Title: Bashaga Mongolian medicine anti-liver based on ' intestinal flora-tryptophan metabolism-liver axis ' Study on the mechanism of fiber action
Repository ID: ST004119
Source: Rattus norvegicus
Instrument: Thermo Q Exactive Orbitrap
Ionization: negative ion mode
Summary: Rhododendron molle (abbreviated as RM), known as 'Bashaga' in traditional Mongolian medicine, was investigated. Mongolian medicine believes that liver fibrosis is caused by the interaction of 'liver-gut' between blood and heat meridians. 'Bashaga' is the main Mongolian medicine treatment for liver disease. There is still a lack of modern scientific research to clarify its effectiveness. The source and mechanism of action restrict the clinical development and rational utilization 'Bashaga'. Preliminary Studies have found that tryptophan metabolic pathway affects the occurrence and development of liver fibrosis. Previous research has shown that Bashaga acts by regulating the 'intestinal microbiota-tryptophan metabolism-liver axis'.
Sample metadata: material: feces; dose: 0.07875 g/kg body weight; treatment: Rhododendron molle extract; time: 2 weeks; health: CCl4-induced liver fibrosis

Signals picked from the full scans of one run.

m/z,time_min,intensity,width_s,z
699.5883,11.88,9.6e4,13,-
245.0024,11.88,8.2e4,11,-
196.8524,11.88,8.1e4,28,-
425.2575,11.88,7.7e4,28,-
100.9242,11.88,4.1e4,24,-
525.3252,11.92,2.8e5,11,-
327.2539,11.92,2.4e5,15,-
236.8165,11.92,2.2e5,47,-
654.4575,11.92,9.7e4,45,-
115.9265,11.92,8.3e4,30,-
701.6048,11.92,3.3e4,13,-
259.9502,11.95,1.0e5,28,-
367.9181,11.95,8.5e4,47,-
134.9205,11.95,8.0e4,24,-
672.5595,11.95,7.9e4,19,-
221.0811,11.95,7.0e4,6,-
573.4842,11.95,6.9e4,17,-
183.9159,11.95,2.9e4,41,-
163.0251,11.99,5.8e4,41,-
203.8617,11.99,3.3e4,32,-
362.7140,12.02,8.5e4,54,-
407.1891,12.06,2.9e5,15,-
500.3130,12.06,1.3e5,30,-
457.3690,12.06,1.2e5,11,-
177.9076,12.06,1.1e5,28,-
115.8867,12.06,9.4e4,13,-
596.2867,12.06,8.6e4,13,-
198.8313,12.06,6.4e4,30,-
477.3043,12.06,6.4e4,75,-
693.4014,12.06,6.4e4,11,-
541.8163,12.06,2.9e4,13,-
377.1612,12.06,2.9e4,13,-
162.9126,12.09,5.2e5,43,-
141.9226,12.09,4.5e5,58,-
593.4786,12.09,3.5e5,11,1
369.1736,12.09,3.0e5,11,-
394.1513,12.09,2.1e5,17,1
515.0599,12.09,1.2e5,9,-
656.4733,12.09,1.1e5,11,-
676.4397,12.09,5.4e4,28,-
479.1285,12.13,8.7e4,9,-
326.1875,12.13,8.2e4,49,-
519.0535,12.13,8.1e4,9,-
180.8412,12.13,7.7e4,21,-
407.2468,12.13,5.8e4,17,-
505.3565,12.13,5.5e4,13,-
680.4117,12.13,5.4e4,15,-
233.1543,12.13,4.9e4,21,-
499.3098,12.17,5.3e5,28,-
425.3633,12.17,4.2e5,11,1
383.1894,12.17,1.9e5,13,-
525.2881,12.17,1.6e5,13,-
270.7784,12.17,1.2e5,17,-
498.2972,12.17,7.8e4,26,-
584.2866,12.17,6.9e4,21,-
469.2838,12.17,6.3e4,15,-
614.9516,12.20,1.1e5,21,-
215.8161,12.20,5.4e4,15,-
451.3791,12.24,3.8e5,13,1
497.2575,12.24,3.0e5,13,1
904.8544,12.24,2.9e5,11,1
902.8564,12.24,1.9e5,8,-
551.3042,12.24,1.8e5,13,1
341.2696,12.24,1.6e5,11,-
600.5200,12.24,1.1e5,15,-
536.3561,12.24,6.8e4,8,-
497.2940,12.27,2.3e5,43,-
908.8478,12.27,1.8e5,11,-
224.8029,12.27,1.6e5,64,-
118.9256,12.27,1.4e5,9,-
125.9275,12.27,1.0e5,11,-
629.5103,12.27,9.5e4,9,-
370.1762,12.27,8.8e4,9,-
146.9586,12.27,7.3e4,17,-
213.8185,12.27,6.9e4,24,-
708.9379,12.27,4.5e4,17,-
141.9226,12.31,5.7e5,13,-
369.3369,12.31,1.2e5,17,-
403.9024,12.31,7.0e4,9,-
645.5047,12.31,5.1e4,26,-
136.9689,12.31,4.8e4,9,-
603.4947,12.31,4.3e4,9,-
717.5982,12.31,4.1e4,26,-
521.2574,12.34,5.8e4,11,-
240.9018,12.34,4.1e4,30,-
131.0351,12.34,4.0e4,21,-
146.9207,12.38,1.1e5,17,-
888.8589,12.38,1.1e5,6,-
507.4412,12.38,7.7e4,11,-
890.8552,12.38,5.6e4,9,-
537.8735,12.38,3.9e4,24,-
532.9251,12.41,5.2e5,21,1
366.9396,12.41,3.3e5,24,-
558.9242,12.41,2.3e5,17,-
743.6145,12.41,2.0e5,43,1
669.3090,12.41,1.3e5,6,-
368.9367,12.41,1.1e5,15,-
226.8007,12.41,1.1e5,66,-
123.9008,12.41,1.0e5,34,-
200.9539,12.41,6.7e4,19,-
452.8957,12.41,6.5e4,26,-
705.4016,12.41,5.6e4,13,-
221.7999,12.41,4.9e4,9,-
772.6472,12.41,4.1e4,21,-
569.2856,12.41,3.7e4,28,-
560.9203,12.45,6.5e4,13,-
149.9854,12.45,5.4e4,17,-
223.7976,12.45,4.8e4,19,-
527.3036,12.45,4.7e4,19,-
520.3756,12.49,4.6e4,15,-
475.8809,12.49,4.3e4,19,-
718.4997,12.52,2.0e5,11,-
397.3681,12.52,1.3e5,21,-
679.3506,12.52,1.2e5,24,1
196.0256,12.52,8.2e4,34,-
146.9707,12.52,7.1e4,34,-
249.9196,12.52,5.5e4,11,-
393.2312,12.52,4.1e4,41,-
400.8821,12.52,4.1e4,15,-
297.2432,12.56,5.3e5,9,1
525.3249,12.56,1.4e5,19,1
505.2621,12.56,1.1e5,13,-
360.7144,12.56,9.0e4,24,-
150.9904,12.56,6.1e4,17,-
316.7387,12.56,4.7e4,13,-
233.9474,12.56,4.2e4,39,-
220.9480,12.59,2.5e5,43,-
107.9548,12.59,1.1e5,36,-
137.9741,12.59,6.0e4,11,-
175.0251,12.59,5.4e4,11,-
303.8833,12.59,5.3e4,11,-
382.2207,12.59,5.3e4,11,-
713.6035,12.59,5.2e4,26,-
180.9884,12.59,4.6e4,21,-
151.9975,12.59,4.6e4,15,-
173.9646,12.59,4.5e4,45,-
211.0255,12.59,4.4e4,24,-
253.8203,12.59,4.3e4,24,-
137.9655,12.63,2.4e5,41,-
395.1892,12.63,1.5e5,11,-
243.9117,12.63,1.1e5,19,-
519.3721,12.63,1.0e5,9,-
144.0191,12.63,9.3e4,24,-
668.4728,12.63,8.5e4,21,-
124.9537,12.63,8.0e4,19,-
573.4839,12.63,7.1e4,21,-
252.9273,12.63,6.6e4,47,-
143.9209,12.63,3.1e4,19,-
254.9255,12.63,3.0e4,45,-
106.9623,12.63,3.0e4,13,-
218.9054,12.66,2.9e5,39,-
169.0145,12.66,1.8e5,43,-
511.2726,12.66,1.3e5,19,-
605.4776,12.66,8.7e4,34,1
509.2935,12.66,7.3e4,17,-
471.2780,12.66,6.3e4,26,-
603.4618,12.66,6.0e4,15,-
537.3251,12.66,5.6e4,17,-
576.4702,12.66,3.0e4,17,-
573.8582,12.66,3.0e4,15,-
438.1775,12.70,1.1e5,19,-
203.0203,12.70,1.0e5,43,-
114.0084,12.70,5.0e4,15,-
245.9025,12.74,2.7e5,47,-
199.9010,12.74,1.1e5,36,-
218.8757,12.74,7.1e4,15,-
517.2259,12.74,6.4e4,9,-
171.0301,12.74,5.1e4,13,-
195.9052,12.74,5.0e4,17,-
617.5103,12.77,5.0e5,11,1
182.9184,12.77,3.0e5,21,-
184.9139,12.77,1.4e5,19,-
228.9041,12.77,1.2e5,19,-
165.9155,12.77,9.0e4,9,-
225.8694,12.77,8.7e4,9,-
152.9203,12.77,7.8e4,21,-
109.0029,12.77,7.8e4,24,-
270.9352,12.77,7.1e4,9,-
131.0350,12.77,6.0e4,9,-
425.3635,12.81,3.0e5,13,1
118.9255,12.81,1.4e5,34,-
525.2881,12.81,9.4e4,15,-
600.5199,12.81,9.4e4,9,-
193.0862,12.81,9.4e4,24,-
725.0575,12.81,8.0e4,11,-
535.2726,12.81,5.8e4,11,-
158.0348,12.81,5.4e4,17,-
699.5884,12.81,4.9e4,19,-
236.9787,12.81,2.9e4,32,-
578.9726,12.88,2.5e5,6,-
